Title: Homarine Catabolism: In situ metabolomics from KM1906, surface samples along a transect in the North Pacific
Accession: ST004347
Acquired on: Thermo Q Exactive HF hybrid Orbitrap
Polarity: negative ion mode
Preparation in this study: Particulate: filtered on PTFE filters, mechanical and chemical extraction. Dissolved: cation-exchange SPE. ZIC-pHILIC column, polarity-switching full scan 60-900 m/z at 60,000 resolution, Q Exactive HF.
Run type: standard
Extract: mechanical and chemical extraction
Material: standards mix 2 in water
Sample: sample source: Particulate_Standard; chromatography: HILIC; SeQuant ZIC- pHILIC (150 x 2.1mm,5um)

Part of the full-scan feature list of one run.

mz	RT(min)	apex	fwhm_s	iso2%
83.024	18.45	8.5e5	43	-
96.976	18.48	6.5e5	22	-
96.976	18.68	6.2e5	18	-
135.944	18.70	1.7e6	43	-
107.035	18.70	9.2e5	8	-
101.023	18.81	6.9e5	22	-
61.987	18.90	1.8e6	8	-
96.976	18.96	5.8e5	13	-
145.051	18.98	4.8e5	4	-
96.959	19.01	4.9e5	28	-
106.040	19.13	4.0e6	16	-
107.035	19.13	1.5e6	6	-
109.040	19.13	1.2e6	12	-
132.056	19.13	8.8e5	10	-
145.051	19.13	6.7e5	9	-
131.035	19.13	4.9e5	8	-
120.055	19.13	4.5e5	5	-
136.051	19.13	4.4e5	10	-
61.987	19.15	2.2e6	15	-
116.927	19.15	7.5e5	29	-
61.987	19.24	1.8e6	4	-
135.944	19.26	1.5e6	6	-
61.987	19.35	2.1e6	7	-
101.023	19.35	7.4e5	19	-
135.944	19.37	1.4e6	5	-
116.927	19.37	7.3e5	18	-
135.944	19.51	1.4e6	25	-
83.024	19.51	6.8e5	8	-
61.987	19.52	1.8e6	10	-
61.987	19.60	1.7e6	5	-
116.927	19.63	6.9e5	12	-
61.987	19.68	1.8e6	10	-
96.976	19.68	6.2e5	23	-
107.035	19.77	1.7e6	21	-
132.056	19.77	1.1e6	7	-
131.035	19.77	5.6e5	7	-
121.051	19.77	5.5e5	20	-
122.035	19.77	5.3e5	8	-
130.040	19.77	4.9e5	11	-
118.040	19.77	4.8e5	9	-
105.045	19.77	4.7e5	21	-
135.944	19.85	1.2e6	4	-
83.024	19.88	1.1e6	23	-
61.987	19.90	1.9e6	7	-
96.976	19.91	5.9e5	5	-
61.987	19.94	1.8e6	11	-
95.979	19.94	9.3e5	89	-
122.035	19.96	5.2e5	12	-
135.944	20.02	1.2e6	4	-
96.976	20.04	6.0e5	7	-
135.944	20.08	1.3e6	19	-
109.040	20.11	1.7e6	44	-
83.024	20.11	1.6e6	6	-
68.013	20.11	7.7e5	16	-
122.035	20.11	6.0e5	4	-
65.013	20.11	5.9e5	4	-
134.035	20.11	5.8e5	6	-
61.987	20.16	1.8e6	24	-
83.024	20.18	1.2e6	12	-
95.979	20.18	9.4e5	7	-
122.035	20.19	4.3e5	7	-
95.979	20.30	8.2e5	13	-
95.979	20.50	9.8e5	14	-
107.035	20.52	8.5e5	7	-
109.039	20.53	1.3e6	6	-
214.080	20.56	5.0e5	102	-
116.927	20.58	7.2e5	70	-
158.007	20.58	5.5e5	260	-
68.013	20.60	7.7e5	4	-
106.040	20.61	4.8e6	33	2
109.040	20.61	2.0e6	24	-
107.035	20.61	1.8e6	10	-
132.056	20.61	1.4e6	12	-
91.029	20.61	9.3e5	12	-
145.051	20.61	8.6e5	7	-
82.029	20.61	5.2e5	11	-
121.051	20.61	5.1e5	11	-
105.045	20.61	4.4e5	34	-
83.024	20.63	1.8e6	10	-
136.051	20.63	7.7e5	6	-
148.051	20.63	7.2e5	7	-
92.024	20.63	6.1e5	6	-
65.013	20.63	6.0e5	8	-
134.035	20.63	5.7e5	7	-
107.024	20.63	5.2e5	6	-
101.023	20.64	6.4e5	17	-
96.976	20.64	6.1e5	43	-
80.964	20.66	6.8e5	135	-
101.023	20.75	5.9e5	5	-
61.987	20.78	1.9e6	18	-
83.024	20.78	1.2e6	20	-
131.035	20.78	5.7e5	4	-
163.062	20.78	5.2e5	33	-
118.040	20.78	5.0e5	4	-
120.056	20.78	4.9e5	7	-
130.040	20.78	4.7e5	5	-
150.066	20.78	4.5e5	30	-
135.944	20.80	8.0e5	18	-
101.023	20.80	6.3e5	19	-
95.979	20.81	1.0e6	45	-
